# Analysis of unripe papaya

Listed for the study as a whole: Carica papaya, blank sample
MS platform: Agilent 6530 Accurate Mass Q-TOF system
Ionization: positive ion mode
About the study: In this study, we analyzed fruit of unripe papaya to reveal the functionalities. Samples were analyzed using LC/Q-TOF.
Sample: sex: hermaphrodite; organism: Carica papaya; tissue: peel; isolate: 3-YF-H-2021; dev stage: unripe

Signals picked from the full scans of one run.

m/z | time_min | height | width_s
170.061 | 1.63 | 2.6e3 | 5
142.961 | 1.63 | 2.3e3 | 19
255.938 | 1.63 | 2.2e3 | 6
214.913 | 1.63 | 1.9e3 | 5
162.050 | 1.64 | 3.0e3 | 7
77.995 | 1.64 | 1.5e3 | 5
151.950 | 1.64 | 1.4e3 | 5
120.968 | 1.64 | 1.2e3 | 10
147.020 | 1.64 | 1.1e3 | 2
98.965 | 1.64 | 3.1e3 | 8
99.970 | 1.64 | 2.5e3 | 7
154.967 | 1.64 | 2.1e3 | 14
252.162 | 1.64 | 1.8e3 | 4
159.969 | 1.64 | 1.6e3 | 9
101.965 | 1.64 | 1.1e3 | 6
200.000 | 1.65 | 2.6e3 | 15
122.053 | 1.65 | 2.2e3 | 7
179.065 | 1.65 | 1.2e3 | 5
149.953 | 1.65 | 2.2e3 | 7
172.971 | 1.65 | 1.4e3 | 16
89.940 | 1.66 | 1.5e3 | 12
100.933 | 1.66 | 1.7e3 | 6
98.011 | 1.68 | 1.6e3 | 4
131.930 | 1.68 | 1.9e3 | 30
99.967 | 1.68 | 1.8e3 | 5
98.968 | 1.70 | 1.8e3 | 5
116.976 | 1.70 | 2.0e3 | 5
157.966 | 1.71 | 2.2e3 | 6
218.104 | 1.71 | 1.3e3 | 6
172.974 | 1.72 | 1.5e3 | 4
291.155 | 1.72 | 1.3e3 | 5
98.964 | 1.73 | 1.7e3 | 3
186.961 | 1.73 | 1.3e3 | 2
133.097 | 1.73 | 2.7e3 | 4
110.071 | 1.73 | 2.4e3 | 5
111.986 | 1.73 | 2.1e3 | 2
116.071 | 1.73 | 2.7e3 | 5
188.175 | 1.73 | 2.0e3 | 7
318.127 | 1.73 | 1.9e3 | 2
318.131 | 1.74 | 1.8e3 | 2
307.196 | 1.74 | 1.6e3 | 7
148.115 | 1.74 | 1.7e3 | 4
106.005 | 1.75 | 1.4e3 | 4
139.963 | 1.75 | 1.4e3 | 3
319.159 | 1.75 | 1.6e3 | 2
147.030 | 1.75 | 2.8e3 | 5
300.121 | 1.75 | 1.4e3 | 3
308.116 | 1.75 | 1.4e3 | 2
318.128 | 1.76 | 1.9e3 | 3
152.577 | 1.76 | 1.4e3 | 2
190.162 | 1.77 | 2.8e3 | 6
143.573 | 1.78 | 1.5e3 | 4
140.008 | 1.78 | 1.3e3 | 3
246.179 | 1.78 | 1.3e3 | 4
258.899 | 1.79 | 1.2e3 | 3
352.815 | 1.79 | 2.3e3 | 3
510.781 | 1.79 | 1.6e3 | 2
268.854 | 1.79 | 1.5e3 | 3
190.912 | 1.80 | 2.3e3 | 3
358.835 | 1.80 | 2.2e3 | 2
208.884 | 1.80 | 2.9e3 | 2
227.115 | 1.80 | 2.1e3 | 4
528.756 | 1.80 | 2.0e3 | 2
610.719 | 1.80 | 1.8e3 | 2
358.832 | 1.80 | 2.4e3 | 3
460.767 | 1.80 | 2.1e3 | 2
276.871 | 1.80 | 1.7e3 | 3
374.807 | 1.80 | 1.4e3 | 2
426.821 | 1.80 | 1.3e3 | 2
444.794 | 1.80 | 1.3e3 | 2
626.688 | 1.80 | 1.2e3 | 2
626.694 | 1.81 | 1.3e3 | 2
612.797 | 1.81 | 1.2e3 | 1
959.966 | 1.82 | 2.8e3 | 6
460.856 | 1.82 | 2.1e3 | 2
360.921 | 1.82 | 1.6e3 | 2
628.777 | 1.82 | 1.8e3 | 2
544.810 | 1.82 | 1.5e3 | 1
376.895 | 1.83 | 2.5e3 | 2
294.931 | 1.83 | 1.2e3 | 2
276.959 | 1.83 | 1.2e3 | 2
373.027 | 1.83 | 1.3e3 | 4
363.005 | 1.83 | 2.8e3 | 1
462.940 | 1.83 | 1.5e3 | 1
342.130 | 1.84 | 2.6e3 | 1
541.031 | 1.84 | 2.0e3 | 2
381.080 | 1.84 | 2.8e3 | 3
548.992 | 1.84 | 1.9e3 | 1
318.122 | 1.84 | 1.2e3 | 1
96.961 | 1.84 | 1.2e3 | 4
302.062 | 1.85 | 2.3e3 | 2
289.075 | 1.85 | 2.0e3 | 3
222.989 | 1.85 | 1.7e3 | 2
356.989 | 1.85 | 1.4e3 | 2
298.992 | 1.85 | 1.2e3 | 3
203.102 | 1.85 | 2.1e3 | 3
351.212 | 1.85 | 1.9e3 | 6
276.048 | 1.85 | 1.6e3 | 4
180.086 | 1.85 | 1.3e3 | 8
173.015 | 1.85 | 1.3e3 | 2
